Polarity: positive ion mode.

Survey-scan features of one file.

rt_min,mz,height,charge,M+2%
11.86,140.959,9.3e0,-,-
11.86,101.510,9.1e0,-,-
11.86,182.980,4.6e1,-,-
11.87,371.296,8.1e0,-,-
11.87,101.011,7.1e0,-,-
11.88,115.969,2.9e1,-,-
11.89,522.302,1.5e1,-,-
11.89,153.998,6.4e0,-,-
11.89,151.960,5.6e0,-,-
11.91,184.992,3.7e1,-,-
11.91,528.419,3.5e1,-,-
11.91,223.999,2.0e1,1,-
11.91,577.382,8.2e0,-,-
11.91,467.364,1.6e1,-,-
11.92,101.075,1.3e1,-,-
11.92,163.994,8.1e0,-,-
11.94,313.242,4.1e1,-,-
11.94,291.264,3.6e1,-,-
11.94,159.974,9.1e0,-,-
11.95,149.960,9.1e0,-,-
11.97,459.333,1.7e1,-,-
11.97,182.978,3.8e1,-,-
11.97,437.356,1.0e1,-,-
11.97,556.467,6.3e0,-,-
11.97,107.072,5.1e0,-,-
11.97,110.519,5.1e0,-,-
11.98,169.979,1.1e1,-,-
11.98,499.401,9.1e0,-,-
11.99,415.310,3.1e1,-,-
11.99,327.252,1.0e1,-,-
12.00,291.260,2.7e1,-,-
12.00,402.306,2.6e1,-,-
12.00,113.019,1.7e1,-,-
12.00,258.900,9.1e0,-,-
12.00,124.962,7.1e0,-,-
12.01,111.524,3.2e1,-,-
12.01,158.965,2.8e1,-,-
12.01,460.347,5.7e0,-,-
12.02,115.969,2.8e1,-,-
12.02,138.975,1.2e1,-,-
12.02,424.363,3.8e1,-,-
12.02,454.295,3.8e1,-,-
12.02,140.998,2.3e1,-,-
12.02,165.994,2.0e1,-,-
12.03,186.979,3.0e1,-,-
12.03,579.293,1.7e1,-,-
12.03,110.525,6.1e0,-,-
12.04,128.960,1.9e1,-,-
12.04,169.991,8.5e0,-,-
12.04,108.963,6.1e0,-,-
12.05,415.311,3.6e1,-,-
12.05,425.390,1.4e1,-,-
12.06,110.024,3.4e1,-,-
12.06,143.964,2.7e1,-,-
12.06,102.095,1.5e1,-,-
12.07,245.889,7.1e0,-,-
12.08,110.021,3.8e1,-,-
12.08,313.247,2.7e1,-,-
12.08,178.997,9.1e0,-,-
12.08,163.997,6.1e0,-,-
12.08,184.992,3.8e1,-,-
12.08,223.994,2.0e1,-,-
12.09,484.400,4.1e1,-,-
12.09,114.018,5.1e0,-,-
12.10,424.369,3.0e1,-,-
12.10,277.195,2.7e1,-,-
12.10,291.255,2.1e1,-,-
12.10,533.380,1.5e1,-,-
12.10,111.982,1.3e1,-,-
12.10,142.979,1.2e1,-,-
12.10,394.365,9.1e0,-,-
12.11,489.348,2.0e1,-,-
12.11,572.458,1.3e1,-,-
12.11,147.952,5.8e0,-,-
12.12,394.349,1.2e1,-,-
12.12,111.978,1.0e1,-,-
12.12,337.281,8.1e0,-,-
12.12,100.962,6.1e0,-,-
12.13,349.306,2.8e1,-,-
12.13,201.014,1.7e1,-,-
12.13,336.297,3.4e1,-,-
12.13,107.072,6.1e0,-,-
12.14,241.891,2.0e1,-,-
12.15,366.325,4.4e1,-,-
12.15,380.338,3.7e1,-,-
12.15,158.973,3.6e1,-,-
12.15,112.970,7.2e0,-,-
12.15,124.964,5.2e0,-,-
12.16,424.360,2.5e1,-,-
12.16,101.513,9.1e0,-,-
12.16,102.035,5.8e0,-,-
12.16,542.415,5.1e0,-,-
12.17,110.522,6.8e0,-,-
12.18,379.311,3.6e1,-,-
12.18,201.013,1.5e1,-,-
12.18,352.315,1.4e1,-,-
12.19,327.259,2.1e1,-,-
12.19,108.961,5.1e0,-,-
12.20,111.524,3.4e1,-,-
12.20,381.350,9.1e0,-,-
12.20,140.957,7.4e0,-,-
12.21,349.300,2.1e1,-,-
12.21,256.916,1.1e1,-,-
12.21,305.280,1.0e1,-,-
12.21,101.072,8.1e0,-,-
12.21,158.005,7.1e0,-,-
12.21,102.017,5.9e0,-,-
12.22,454.300,3.1e1,-,-
12.22,379.297,1.3e1,-,-
12.22,149.954,1.3e1,-,-
12.22,459.336,1.2e1,-,-
12.22,117.963,1.1e1,-,-
12.23,101.014,9.1e0,-,-
12.24,110.023,4.0e1,-,-
12.24,143.963,3.2e1,-,-
12.24,156.997,1.7e1,-,-
12.24,100.015,1.2e1,-,-
12.24,114.020,7.1e0,-,-
12.25,349.304,1.9e1,-,-
12.25,130.976,1.2e1,-,-
12.25,101.973,7.1e0,-,-
12.26,102.506,5.1e0,-,-
12.27,113.017,2.4e1,-,-
12.27,169.978,7.1e0,-,-
12.27,108.023,5.1e0,-,-
12.27,272.890,5.1e0,-,-
12.28,111.986,1.4e1,-,-
12.28,372.286,6.1e0,-,-
12.29,497.343,3.4e1,-,-
12.29,167.992,5.6e0,-,-
12.29,126.967,5.1e0,-,-
12.30,112.522,2.7e1,-,-
12.30,142.963,9.1e0,-,-
12.30,286.917,7.1e0,-,-
12.31,154.988,2.3e1,-,-
12.31,128.956,2.1e1,-,-
12.31,153.968,1.1e1,-,-
12.32,145.960,1.6e1,-,-
12.32,130.971,1.5e1,-,-
12.32,405.268,6.1e0,-,-
12.32,110.979,5.7e0,-,-
12.33,327.267,7.1e0,-,-
12.34,165.992,1.8e1,-,-
12.34,156.994,1.2e1,-,-
12.34,142.994,1.2e1,-,-
12.34,125.973,7.1e0,-,-
12.35,114.014,6.1e0,-,-
12.35,112.960,8.1e0,-,-
12.36,115.969,2.1e1,-,-
12.36,459.351,6.1e0,-,-
12.37,113.971,3.8e1,-,-
12.37,102.098,1.1e1,-,-
12.37,101.074,1.1e1,-,-
12.38,110.518,8.1e0,-,-
12.40,140.998,2.9e1,-,-
12.40,163.999,7.1e0,-,-
12.41,243.891,2.5e1,-,-
12.41,115.967,2.4e1,-,-
12.41,523.374,1.9e1,-,-
12.41,182.192,6.1e0,-,-
12.41,114.022,6.1e0,-,-
12.44,223.999,2.3e1,-,-
12.45,110.021,3.3e1,-,-
12.46,243.891,1.6e1,-,-
12.46,512.424,1.4e1,-,-
12.46,184.990,3.8e1,-,-
12.47,154.967,1.4e1,-,-
12.48,110.523,1.0e1,-,-
12.49,130.970,1.0e1,-,-
12.50,113.968,4.1e1,-,-
12.50,101.013,1.1e1,-,-
12.50,495.392,8.1e0,-,-
12.50,279.158,7.2e0,-,-
12.50,110.976,6.1e0,-,-
12.50,108.027,6.1e0,-,-
12.51,158.966,2.6e1,-,-
12.51,112.521,2.4e1,-,-
12.51,144.983,1.4e1,-,-
12.51,101.514,1.1e1,-,-
12.51,185.992,9.1e0,-,-
12.52,523.367,2.1e1,-,-
12.52,138.978,1.1e1,-,-
12.52,115.970,3.2e1,-,-
12.52,512.418,2.1e1,-,-
12.52,101.969,5.1e0,-,-
12.53,126.976,7.1e0,-,-
12.57,223.993,2.1e1,-,-
12.57,137.968,1.7e1,-,-
12.57,102.131,5.1e0,-,-
12.59,141.002,2.2e1,-,-
12.59,102.092,1.1e1,-,-
12.59,163.996,9.1e0,-,-
12.59,101.012,9.1e0,-,-
12.62,468.392,2.6e1,-,-
12.62,146.983,8.9e0,-,-
12.63,145.962,1.7e1,-,-
12.63,196.002,7.1e0,-,-
12.64,512.429,2.2e1,-,-
12.64,126.973,7.0e0,-,-
12.65,110.022,3.8e1,-,-
